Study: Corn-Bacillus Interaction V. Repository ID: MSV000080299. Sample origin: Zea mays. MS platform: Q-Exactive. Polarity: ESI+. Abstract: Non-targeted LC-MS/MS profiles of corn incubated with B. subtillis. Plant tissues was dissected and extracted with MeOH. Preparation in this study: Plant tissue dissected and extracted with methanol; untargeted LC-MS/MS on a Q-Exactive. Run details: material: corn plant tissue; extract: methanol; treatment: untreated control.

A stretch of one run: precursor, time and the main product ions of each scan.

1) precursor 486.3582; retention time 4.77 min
90.977 1
93.070 1
95.087 1
140.069 1
178.053 1
200.145 2
301.221 1
372.127 1
375.258 2
380.263 1
398.194 6
398.276 2
399.201 1
399.282 1
416.288 2
426.195 1
454.192 1
486.358 100

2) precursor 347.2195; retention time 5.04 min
277.141 1
347.220 100

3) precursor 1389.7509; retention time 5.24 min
124.938 5
156.964 18
212.990 2
461.204 12
462.208 2
493.230 100
494.234 20

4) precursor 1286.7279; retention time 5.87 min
86.077 4
145.030 5
162.069 4
177.055 41
224.178 4
347.224 6
439.207 5
495.272 15
499.220 5
545.253 66
546.259 36
547.273 6
574.263 5
589.420 7
605.277 39
606.284 34
623.287 100
623.427 38
624.290 52
624.444 16
625.450 14
663.460 8

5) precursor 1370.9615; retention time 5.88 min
81.069 4
95.085 3
327.079 6
383.141 18
384.144 4
439.204 45
440.208 11
495.266 100
496.270 33
497.272 4
551.329 60
552.332 23
553.337 3
573.488 7
575.504 8
576.510 2
607.392 62
608.395 28
609.398 3
663.455 96
664.458 49
665.462 7
708.513 10
709.506 5

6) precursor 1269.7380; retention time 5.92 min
460.225 2
461.232 3
547.270 19
548.273 7
607.292 100
608.295 38
609.297 3

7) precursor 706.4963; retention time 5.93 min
81.070 3
95.086 3
327.078 13
383.141 32
384.145 6
439.204 57
440.207 15
495.266 100
496.269 29
497.272 3
551.329 59
552.332 19
553.334 3
576.507 11
577.511 6
607.392 65
608.395 24
609.398 4
663.454 45
664.458 17
665.460 4

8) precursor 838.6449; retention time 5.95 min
81.071 3
95.086 3
119.087 3
123.118 2
157.103 2
270.173 3
313.279 2
315.860 2
362.812 2
437.233 2
500.328 3
579.536 2
638.008 2
838.639 100

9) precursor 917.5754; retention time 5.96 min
458.211 16
459.222 8
475.216 4
485.208 10
489.239 3
502.243 5
503.251 9
519.249 4
529.231 4
530.240 11
533.264 11
537.256 5
547.245 9
551.265 19
561.249 17
562.265 11
565.254 12
578.261 9
579.262 30
580.273 12
589.257 10
590.250 18
591.267 5
607.270 5
608.268 4
609.250 10
621.272 100
622.274 43
623.274 10
638.281 9
639.281 61
640.286 22
641.260 18
899.578 14
900.588 10
917.577 19

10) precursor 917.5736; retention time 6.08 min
83.086 7
277.184 5
458.219 20
459.220 7
465.236 6
479.252 8
485.200 10
503.244 37
504.257 16
521.264 16
530.237 8
533.261 7
547.240 8
551.271 15
552.278 8
561.262 20
564.249 6
565.245 51
566.259 16
578.265 5
579.260 57
580.262 29
589.257 8
590.263 14
591.266 8
607.262 8
621.272 98
622.275 46
623.275 7
638.281 15
639.281 100
640.290 35
641.290 6
828.101 4
899.587 18
917.577 39

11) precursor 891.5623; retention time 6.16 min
81.071 10
93.071 10
95.086 8
107.087 6
121.103 7
423.218 61
424.223 27
440.228 7
481.229 5
482.236 6
483.239 11
495.240 13
496.248 19
497.234 8
509.229 12
510.224 5
511.242 6
525.262 8
527.268 12
539.242 92
568.280 9
569.266 28
570.261 28
571.255 66
572.258 26
595.484 7
596.482 3
612.164 3
612.258 88
613.265 100
614.270 32
615.266 13
847.586 6
849.546 12
850.571 8
891.561 21

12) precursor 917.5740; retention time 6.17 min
137.061 9
277.184 4
458.215 10
465.229 33
466.239 11
479.253 10
480.257 9
491.213 9
503.244 85
504.250 25
521.256 27
522.265 6
537.259 5
547.243 6
548.241 4
552.270 25
553.280 10
561.259 12
565.245 75
566.247 34
571.261 5
579.259 96
580.265 46
581.242 33
599.260 13
607.256 21
608.273 11
621.270 43
622.273 22
638.278 5
639.281 100
640.285 51
641.280 8
859.556 13
886.571 6
917.577 46

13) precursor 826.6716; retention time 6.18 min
81.071 6
83.086 2
93.071 5
94.066 4
95.086 6
105.071 2
107.087 5
109.103 5
121.103 5
133.103 5
135.118 3
177.057 7
197.084 8
233.230 4
245.230 7
250.257 7
262.227 6
262.253 100
263.257 21
280.268 8
616.611 2
628.604 18
629.609 8
630.632 5
646.627 6
647.630 5

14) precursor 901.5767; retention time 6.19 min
459.215 5
475.223 4
485.234 13
486.244 6
487.220 3
499.214 5
503.245 10
504.253 4
515.245 20
516.250 6
517.236 4
529.221 5
531.239 54
532.242 24
533.247 3
545.218 19
546.219 8
549.249 4
559.234 24
560.238 11
563.267 43
564.269 19
573.212 4
590.253 4
591.261 100
592.264 45
593.266 5
605.241 27
606.244 13
622.282 7
623.288 32
624.291 12
842.566 3
869.556 5
870.559 4
901.588 8

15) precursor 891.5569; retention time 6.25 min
93.071 4
107.087 3
423.219 30
424.223 12
481.228 2
483.247 5
495.247 5
496.252 5
497.228 2
509.230 6
510.228 5
511.241 2
525.257 2
527.273 5
539.167 4
539.242 100
569.264 13
570.246 13
571.255 41
572.258 14
595.482 2
596.482 2
612.258 44
613.264 42
614.267 13
615.260 12
849.568 7

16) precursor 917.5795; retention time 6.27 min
83.086 4
97.102 3
137.062 8
277.186 8
465.229 26
466.241 11
477.271 3
479.254 9
480.261 12
481.262 3
491.215 3
503.244 76
504.247 30
521.256 23
522.269 11
547.245 10
548.251 7
552.274 29
553.286 11
565.245 78
566.250 30
567.261 3
579.261 83
580.264 44
581.272 12
607.256 18
608.271 9
621.282 7
638.286 3
639.281 100
640.285 50
641.303 10
858.559 5
885.574 9
886.571 3
917.577 51

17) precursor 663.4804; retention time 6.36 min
117.035 3
145.031 27
146.034 2
177.058 100
178.061 12
383.149 4
439.203 4
495.265 5
551.330 5
552.347 3
607.392 3
645.472 3

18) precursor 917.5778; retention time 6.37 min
465.229 36
466.232 16
477.267 9
479.246 13
480.252 16
491.205 10
492.222 6
493.268 5
503.245 100
504.248 39
505.258 6
521.255 30
522.259 10
535.276 6
537.260 5
547.234 10
551.276 5
552.273 28
553.278 12
565.245 86
566.248 35
567.265 6
579.261 90
580.265 49
581.274 20
607.256 18
608.270 8
609.271 8
639.282 97
640.285 56
641.297 21
799.564 5
858.576 5
885.552 10
886.561 13
917.579 53

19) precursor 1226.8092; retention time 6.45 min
163.039 4
163.112 3
188.083 3
203.107 18
204.110 2
217.159 2
219.102 7
219.174 11
259.169 100
260.172 16

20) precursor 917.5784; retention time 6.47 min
465.228 29
466.231 10
477.266 8
479.244 9
480.250 15
481.255 4
491.205 8
492.211 5
503.244 86
504.247 32
521.254 29
522.259 11
535.278 6
537.248 6
547.234 12
548.238 7
551.265 5
552.273 30
553.276 12
565.245 82
566.248 34
567.253 5
579.261 89
580.265 45
581.273 22
606.246 7
607.255 26
608.258 9
609.268 5
639.281 100
640.285 47
641.296 20
799.552 5
885.553 17
886.556 15
917.578 50

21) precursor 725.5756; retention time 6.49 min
81.071 9
95.086 14
169.052 17
218.155 18
244.133 39
245.141 10
246.149 53
247.157 10
262.147 10
272.133 9
274.147 7
290.138 43
291.146 10
292.158 10
308.153 11
318.134 18
335.201 9
336.144 100
337.148 21
354.161 8
392.208 32
393.213 5
447.354 10
465.342 10
466.345 9
549.324 8
550.325 8
597.490 17
598.498 4
605.386 4
606.390 10
613.491 7
661.451 9
662.452 12
663.458 7
680.454 5

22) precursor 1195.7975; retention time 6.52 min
167.021 5
210.253 6
248.150 7
465.232 8
533.255 69
534.267 22
537.254 8
549.250 100
550.252 49
551.267 10
592.276 10
593.287 35
608.269 13
609.283 27
917.516 13
918.525 7

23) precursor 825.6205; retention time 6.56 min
95.087 3
107.086 3
119.087 3
133.103 3
135.118 3
177.056 3
200.145 2
226.127 3
242.154 17
243.141 5
244.173 3
260.164 16
261.152 4
262.253 47
263.260 5
270.149 17
271.157 3
272.169 4
280.268 3
288.159 34
289.166 5
298.148 4
306.170 28
307.177 4
316.154 17
317.162 4
334.165 74
335.168 15
352.114 3
352.134 4
352.176 100
353.180 21
447.355 4
464.307 3
628.600 8
646.625 3

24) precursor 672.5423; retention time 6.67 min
81.070 3
89.060 4
95.086 8
97.102 4
109.102 3
121.066 5
121.102 3
139.077 4
149.061 6
153.054 3
167.072 3
177.057 19
185.082 3
195.068 14
211.061 5
212.065 4
213.076 100
214.083 15
231.089 5
268.195 5
272.226 5
315.244 3
323.762 4
329.016 3
353.005 3
376.978 3
575.507 5
587.562 4

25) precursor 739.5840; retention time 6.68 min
81.071 3
95.086 3
161.062 2
174.128 4
216.139 12
217.125 4
218.158 4
234.149 10
244.133 18
245.137 4
262.144 18
263.148 3
266.139 3
272.128 5
280.154 10
281.162 2
290.138 17
291.143 3
308.149 100
309.152 18
326.159 14
327.168 2
438.291 2
447.351 3
461.202 4
551.504 10
552.504 3

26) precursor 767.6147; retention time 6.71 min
77.063 3
81.070 6
83.086 5
95.086 4
123.118 4
135.118 3
193.051 3
195.003 43
198.974 22
234.151 5
244.137 11
251.095 16
262.148 15
262.256 5
269.102 3
272.131 5
280.158 5
290.141 5
303.035 3
308.149 100
309.152 22
326.165 13
447.352 4
551.510 6
552.518 3
577.525 4

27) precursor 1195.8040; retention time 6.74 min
168.812 5
185.239 5
219.177 10
297.857 5
298.178 5
455.121 5
465.231 6
533.257 51
534.266 10
537.251 8
549.250 100
550.253 44
593.290 27
609.282 26
610.282 6
613.385 6
917.525 8
989.825 7
1030.488 5
1195.816 31

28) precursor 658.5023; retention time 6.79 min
97.102 1
107.086 1
137.098 1
143.099 1
153.092 1
178.876 1
181.087 1
209.084 2
226.082 1
227.092 12
228.097 2
254.177 1
269.106 1
272.858 1
279.165 1
297.210 1
304.118 1
322.130 2
385.470 1
416.243 1
434.252 8
435.262 3
546.376 20
547.378 8
658.502 100

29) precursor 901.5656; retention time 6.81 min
101.072 5
102.897 5
432.389 5
475.219 8
476.225 9
531.246 21
535.239 9
547.243 11
548.248 9
549.249 8
559.241 7
563.251 59
564.254 28
591.259 45
592.271 12
593.259 7
605.245 6
607.252 38
608.272 33
609.279 6
620.356 6
622.278 24
623.267 100
624.268 35
625.279 8

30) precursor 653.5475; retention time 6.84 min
107.050 6
134.983 2
150.093 4
163.112 13
165.130 6
168.103 2
190.123 19
191.128 2
192.138 35
193.144 6
218.118 9
236.128 15
264.096 5
264.123 100
265.127 16
282.133 65
283.137 14
447.355 5
543.406 7

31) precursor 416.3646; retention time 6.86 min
122.072 3
150.068 25
151.076 100
152.081 12
164.083 5
177.091 4
191.107 30
192.110 3
205.124 2
416.365 73

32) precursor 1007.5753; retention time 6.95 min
82.002 3
83.086 3
93.947 4
95.086 7
97.029 5
399.745 5
406.192 5
659.375 18
683.373 17
740.404 5
939.606 100
940.604 65
941.609 6

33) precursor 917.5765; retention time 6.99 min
465.228 23
466.239 6
477.266 12
479.246 12
480.251 13
491.209 11
492.223 7
501.235 6
502.244 6
503.244 100
504.247 38
520.255 6
521.255 39
522.258 11
531.246 6
547.234 30
548.238 18
551.273 8
552.273 39
553.277 14
565.244 68
566.249 30
579.260 85
580.262 44
606.247 20
607.254 62
608.259 20
638.265 6
639.279 82
640.283 40
641.285 6
858.575 6
885.554 56
886.556 41
887.563 10
917.570 35
